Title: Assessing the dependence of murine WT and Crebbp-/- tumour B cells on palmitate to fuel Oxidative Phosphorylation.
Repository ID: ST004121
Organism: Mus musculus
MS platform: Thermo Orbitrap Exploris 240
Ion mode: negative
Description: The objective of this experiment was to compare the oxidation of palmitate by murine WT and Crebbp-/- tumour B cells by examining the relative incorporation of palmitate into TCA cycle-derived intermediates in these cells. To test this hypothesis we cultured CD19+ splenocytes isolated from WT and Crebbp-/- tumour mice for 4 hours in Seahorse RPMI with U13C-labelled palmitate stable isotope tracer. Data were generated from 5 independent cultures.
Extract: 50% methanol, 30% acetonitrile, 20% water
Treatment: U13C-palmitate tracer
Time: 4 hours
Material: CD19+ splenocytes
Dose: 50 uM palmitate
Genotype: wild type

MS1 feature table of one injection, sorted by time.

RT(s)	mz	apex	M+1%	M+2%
547	444.199	4.0e4	-	-
547	730.044	3.7e4	-	-
547	514.088	3.4e4	-	-
547	607.020	3.3e4	-	-
549	333.059	3.0e5	-	-
549	400.990	2.1e5	-	-
549	165.058	9.2e4	-	-
549	379.008	7.1e4	-	-
549	422.972	7.0e4	-	-
549	281.953	6.7e4	-	-
549	542.009	6.7e4	-	-
549	471.058	6.1e4	-	-
549	163.025	5.7e4	-	-
549	275.936	4.4e4	-	-
549	239.937	3.4e4	-	-
550	259.971	3.7e5	-	-
550	357.947	2.9e5	-	-
550	274.872	2.6e5	-	-
550	297.955	2.3e5	-	-
550	272.883	1.9e5	-	-
550	449.076	1.0e5	-	-
550	238.910	5.2e4	-	-
550	259.958	5.1e4	-	-
551	335.966	2.0e5	-	-
551	455.924	1.6e5	-	-
551	394.846	1.3e5	-	-
551	352.890	1.3e5	-	-
551	377.922	9.5e4	-	-
551	288.997	7.8e4	-	-
551	356.862	6.0e4	-	-
551	307.007	5.6e4	-	-
551	256.910	5.2e4	-	-
551	336.886	4.4e4	-	-
552	197.895	4.8e5	-	-
552	178.884	4.1e5	-	-
552	523.999	2.6e5	-	-
552	749.856	1.7e5	-	-
552	555.865	1.5e5	-	-
552	651.879	1.5e5	-	-
552	672.939	1.4e5	-	-
552	198.893	1.3e5	-	-
552	553.901	1.2e5	-	-
552	653.842	9.4e4	-	-
552	840.984	7.7e4	-	-
552	811.799	3.5e4	-	-
553	531.919	5.5e5	-	-
553	433.942	3.2e5	-	-
553	727.873	2.4e5	-	-
553	621.976	1.1e5	-	-
553	751.819	7.1e4	-	-
553	847.833	6.2e4	-	-
553	729.316	6.1e4	-	-
553	790.277	4.5e4	-	-
553	728.334	4.0e4	-	-
553	629.896	3.8e5	-	-
553	194.954	1.2e5	-	-
553	825.850	1.1e5	-	-
553	226.987	8.5e4	-	-
553	778.304	6.3e4	-	-
553	849.796	6.0e4	-	-
553	804.329	5.6e4	-	-
553	73.231	5.6e4	-	-
553	767.313	4.9e4	-	-
553	816.302	4.7e4	-	-
553	226.929	4.5e4	-	-
553	182.997	4.1e4	-	-
553	167.037	3.5e4	-	-
553	430.993	3.5e4	-	-
554	89.043	3.6e5	-	-
554	74.025	1.9e5	-	-
554	766.331	7.8e4	-	-
554	588.858	7.7e4	-	-
554	815.319	6.6e4	-	-
554	125.036	4.5e4	-	-
554	706.352	4.3e4	-	-
554	397.890	4.1e4	-	-
554	610.839	3.7e4	-	-
554	299.044	3.5e4	-	-
555	684.831	6.5e5	-	-
555	158.925	5.5e5	-	-
555	98.025	5.2e5	-	-
555	791.321	2.7e5	-	-
555	298.858	2.3e5	-	-
555	840.310	2.0e5	15	-
555	316.869	1.7e5	-	-
555	880.785	1.4e5	-	-
555	398.886	1.3e5	-	-
555	742.333	1.3e5	-	-
555	612.804	1.2e5	-	-
555	755.341	1.0e5	-	-
555	415.845	8.6e4	-	-
555	165.058	8.0e4	-	-
555	790.375	6.8e4	-	-
555	686.835	5.2e4	-	-
555	717.343	5.1e4	-	-
555	741.386	4.8e4	-	-
555	280.848	4.7e4	-	-
555	827.292	4.4e4	-	-
555	414.867	4.4e4	-	-
555	744.810	4.2e4	-	-
555	625.934	4.0e4	-	-
555	132.946	3.5e4	-	-
555	108.045	3.5e4	-	-
556	782.808	3.9e5	-	-
556	203.082	2.5e5	-	-
556	839.364	8.1e4	-	-
556	732.722	7.6e4	-	-
556	750.733	6.6e4	-	-
556	642.091	6.4e4	-	-
556	322.045	5.5e4	-	-
556	73.231	5.3e4	-	-
556	719.953	5.1e4	-	-
556	889.298	5.0e4	-	-
556	538.819	5.0e4	-	-
556	137.036	3.7e4	-	-
556	831.796	3.6e4	-	-
557	73.030	5.3e5	5	-
557	135.093	5.2e5	-	-
557	652.756	1.3e5	-	-
557	490.881	9.7e4	-	-
557	793.798	8.4e4	-	-
557	416.843	6.2e4	-	-
557	416.850	6.2e4	-	-
557	212.093	4.1e4	-	-
557	118.993	3.5e4	-	-
557	820.755	3.4e4	-	-
557	151.040	3.4e4	-	-
558	496.863	1.7e5	-	-
558	806.753	1.6e5	-	-
558	708.777	1.3e5	-	-
558	634.746	5.8e4	-	-
558	495.867	4.0e4	-	-
559	706.814	2.5e5	-	-
559	797.942	8.8e4	-	-
559	176.932	8.1e4	-	-
559	165.021	5.4e4	-	-
559	96.977	4.4e4	-	-
559	160.062	3.6e4	-	-
560	157.123	3.0e5	-	-
560	135.021	2.8e5	-	-
560	804.792	1.8e5	-	-
560	756.783	6.9e4	-	-
560	768.755	6.3e4	-	-
560	602.991	5.5e4	-	-
560	816.762	4.8e4	-	-
560	331.000	3.5e4	-	-
560	734.773	3.2e4	-	-
561	89.043	3.4e5	-	-
561	611.799	1.4e5	-	-
561	165.058	1.1e5	-	-
561	767.774	7.4e4	-	-
561	755.801	5.4e4	-	-
561	817.744	5.0e4	-	-
561	169.087	3.7e4	-	-
561	115.030	3.3e4	-	-
562	608.836	4.7e5	-	-
562	74.025	1.8e5	-	-
562	624.800	1.1e5	-	-
562	620.807	5.4e4	-	-
562	633.764	4.4e4	-	-
562	610.840	3.3e4	-	-
562	117.056	3.3e4	-	-
562	172.000	3.3e4	-	-
562	328.983	3.2e4	-	-
563	116.007	7.2e4	-	-
563	608.823	7.1e4	-	-
563	719.767	6.5e4	-	-
563	234.968	5.0e4	-	-
563	154.051	4.7e4	-	-
563	224.028	4.3e4	-	-
563	738.984	4.3e4	-	-
563	119.017	3.3e4	-	-
563	217.066	3.3e4	-	-
564	134.018	6.2e5	-	-
564	137.028	2.6e5	-	-
564	445.053	2.6e5	12	-
564	230.991	6.6e4	-	-
564	731.741	5.2e4	-	-
564	103.040	3.9e4	-	-
565	136.024	6.2e5	-	-
565	805.772	5.7e4	-	-
565	526.834	5.4e4	-	-
565	821.887	5.0e4	-	-
565	118.014	4.7e4	-	-
565	194.956	4.1e4	-	-
565	854.759	3.8e4	-	-
565	628.792	3.4e4	-	-
565	232.998	3.2e4	-	-
566	115.004	3.8e5	-	-
566	629.135	7.6e4	-	-
566	117.010	6.9e4	-	-
566	178.884	3.4e5	-	-
566	412.870	2.2e5	-	-
566	74.025	1.8e5	-	-
566	96.972	1.7e5	-	-
566	194.900	1.7e5	-	-
566	828.735	1.1e5	-	-
566	165.058	1.0e5	-	-
566	779.746	5.9e4	-	-
566	726.770	4.0e4	-	-
566	83.025	3.6e4	-	-
567	699.965	1.4e5	-	-
567	428.856	9.5e4	-	-
567	718.785	7.9e4	-	-
567	669.797	6.6e4	-	-
567	96.977	5.3e4	-	-
567	297.153	3.7e4	-	-
568	601.988	5.3e5	-	-
568	504.011	5.2e5	-	-
568	632.782	2.5e5	-	-
568	510.846	2.4e5	13	-
568	414.886	5.7e4	-	-
568	423.161	5.3e4	-	-
568	722.779	5.1e4	-	-
568	259.022	4.6e4	-	-
568	356.999	4.5e4	-	-
568	512.863	4.4e4	-	-
568	636.796	4.2e4	-	-
568	457.856	3.8e4	-	-
568	166.051	3.3e4	-	-
568	668.814	3.3e4	-	-
569	101.024	3.7e5	-	-
569	432.856	2.3e5	-	-
569	526.823	8.5e4	-	-
569	129.092	4.7e4	-	-
569	154.051	4.3e4	-	-
569	181.014	3.7e4	-	-
570	335.879	8.0e4	-	-
570	552.803	5.9e4	-	-
570	826.772	5.3e4	-	-
570	402.968	4.4e4	-	-
571	116.929	3.5e5	-	-
571	730.759	1.2e5	-	-
571	294.872	1.1e5	-	-
571	505.015	5.5e4	-	-
572	534.805	2.8e5	-	-
572	728.797	1.0e5	-	-
572	304.992	9.5e4	-	-
572	436.828	9.2e4	-	-
572	428.847	8.4e4	-	-
572	572.790	8.1e4	-	-
572	304.982	4.3e4	-	-
572	778.765	3.5e4	-	-
573	135.030	6.5e5	5	-
573	74.025	1.8e5	-	-
573	630.819	1.6e5	-	-
573	458.853	8.2e4	-	-
573	296.895	5.2e4	-	-
573	152.986	3.8e4	-	-
573	347.029	3.8e4	-	-
573	426.914	3.3e4	-	-
573	850.717	3.2e4	-	-
573	582.811	3.2e4	-	-
574	532.841	2.3e5	-	-
574	723.911	6.8e4	-	-
574	646.782	3.3e4	-	-
575	73.030	5.5e5	-	-
575	135.093	4.7e5	-	-
575	819.925	9.4e4	-	-
575	680.787	4.9e4	-	-
576	236.984	1.2e5	-	-
576	630.805	4.1e4	-	-
577	209.013	3.6e5	-	-
577	96.972	1.2e5	-	-
577	409.145	6.6e4	-	-
577	663.025	6.1e4	-	-
577	752.740	4.4e4	-	-
578	406.034	3.4e5	11	-
578	721.948	1.2e5	-	-
578	282.020	4.8e4	-	-
578	518.819	4.5e4	-	-
579	98.025	5.2e5	-	-
579	623.971	1.4e5	-	-
579	165.058	9.3e4	-	-
579	674.738	3.4e4	-	-
580	330.870	7.9e4	-	-
580	481.050	7.2e4	-	-
580	643.944	5.7e4	-	-
580	843.870	4.2e4	-	-
580	314.893	1.1e5	-	-
580	841.907	3.9e4	-	-
580	225.999	3.7e4	-	-
581	378.886	3.8e4	-	-
581	437.177	3.6e4	-	-
582	454.838	1.7e5	-	-
582	195.997	3.4e4	-	-
583	654.763	4.2e4	-	-
583	672.775	3.5e4	-	-
584	178.884	5.5e5	-	-
584	274.872	4.6e5	-	-
584	194.901	4.0e5	-	-
584	296.820	3.8e5	-	-
584	186.104	3.4e5	-	-
584	354.838	2.1e5	-	-
584	198.893	2.0e5	-	-
584	294.872	5.8e4	-	-
584	339.200	4.6e4	-	-
584	165.021	4.4e4	-	-
585	116.929	1.7e5	-	-
585	336.876	6.4e4	-	-
586	745.893	4.6e4	-	-
587	198.918	2.7e5	-	-
587	474.813	1.0e5	-	-
587	362.051	9.3e4	-	-
587	743.930	4.7e4	-	-
588	394.846	2.0e5	-	-
588	352.890	1.6e5	-	-
588	500.972	8.8e4	-	-
588	545.968	5.2e4	-	-
588	665.927	3.6e4	-	-
588	548.805	3.4e4	-	-
588	363.125	3.3e4	-	-
588	200.943	3.2e4	-	-
589	532.829	9.0e4	-	-
590	116.929	6.3e5	-	-
590	178.884	5.2e5	-	-
590	272.883	3.7e5	-	-
590	194.901	3.4e5	-	-
590	198.893	2.1e5	-	-
591	354.838	2.5e5	-	-
591	356.999	1.1e5	-	-
591	330.879	7.4e4	-	-
591	99.028	3.8e4	-	-
591	280.910	3.4e4	-	-
592	287.008	3.5e4	-	-
593	259.022	1.1e5	-	-
593	216.916	1.1e5	-	-
593	298.046	4.9e4	-	-
593	563.978	3.3e4	-	-
593	96.960	6.4e5	-	-
593	402.995	3.9e5	-	-
593	554.823	5.6e4	-	-
593	232.902	4.7e4	-	-
593	652.801	4.4e4	-	-
594	184.986	2.2e5	-	-
594	434.864	2.1e5	-	-
594	314.961	5.2e4	-	-
594	396.854	4.1e4	-	-
595	336.888	1.8e5	-	-
595	168.981	1.3e5	-	-
595	255.913	9.0e4	-	-
595	332.891	6.0e4	-	-
595	256.910	6.0e4	-	-
595	315.880	5.1e4	-	-
595	405.001	5.1e4	-	-
596	116.929	4.3e5	-	-
596	232.893	6.0e4	-	-
596	574.798	5.6e4	-	-
596	456.846	5.3e4	-	-
596	226.007	3.4e4	-	-
597	236.903	4.6e5	-	-
597	403.998	8.9e4	-	-
597	434.852	7.8e4	-	-
597	374.847	4.7e4	-	-
597	294.906	4.3e4	-	-
597	392.857	4.2e4	-	-
597	118.999	3.7e4	-	-
598	314.880	3.7e5	-	-
598	356.861	1.3e5	-	-
598	450.829	4.4e4	-	-
598	272.924	4.3e4	-	-
598	256.917	4.0e4	-	-
598	554.811	3.9e4	-	-
599	525.993	1.8e5	-	-
599	165.058	1.1e5	-	-
599	296.869	6.0e4	-	-
599	645.953	5.6e4	-	-
599	547.975	5.5e4	-	-
599	466.001	3.9e4	-	-
600	74.025	1.9e5	-	-
601	198.992	4.0e4	-	-
601	235.170	3.2e4	-	-
603	136.962	1.0e5	-	-
606	334.870	4.1e4	-	-
606	314.871	3.4e4	-	-
606	387.035	5.6e5	10	-
606	289.068	5.3e5	13	-
606	387.044	2.6e5	9	-
606	271.057	1.4e5	-	-
606	196.923	9.4e4	-	-
606	196.933	5.5e4	-	-
606	447.011	3.6e4	-	-
607	196.886	2.9e5	-	-
607	117.929	1.2e5	-	-
607	185.902	6.5e4	-	-
609	272.883	4.7e5	-	-
609	197.895	3.9e5	-	-
609	195.906	3.2e5	-	-
609	296.820	1.5e5	-	-
609	275.872	1.4e5	-	-
609	352.850	1.3e5	-	-
609	294.831	1.2e5	-	-
609	216.854	1.0e5	-	-
609	192.911	9.5e4	-	-
609	273.883	9.5e4	-	-
609	196.903	5.6e4	-	-
610	428.838	4.1e4	-	-
610	358.887	4.0e4	-	-
611	236.023	1.2e5	-	-
611	254.875	5.1e4	-	-
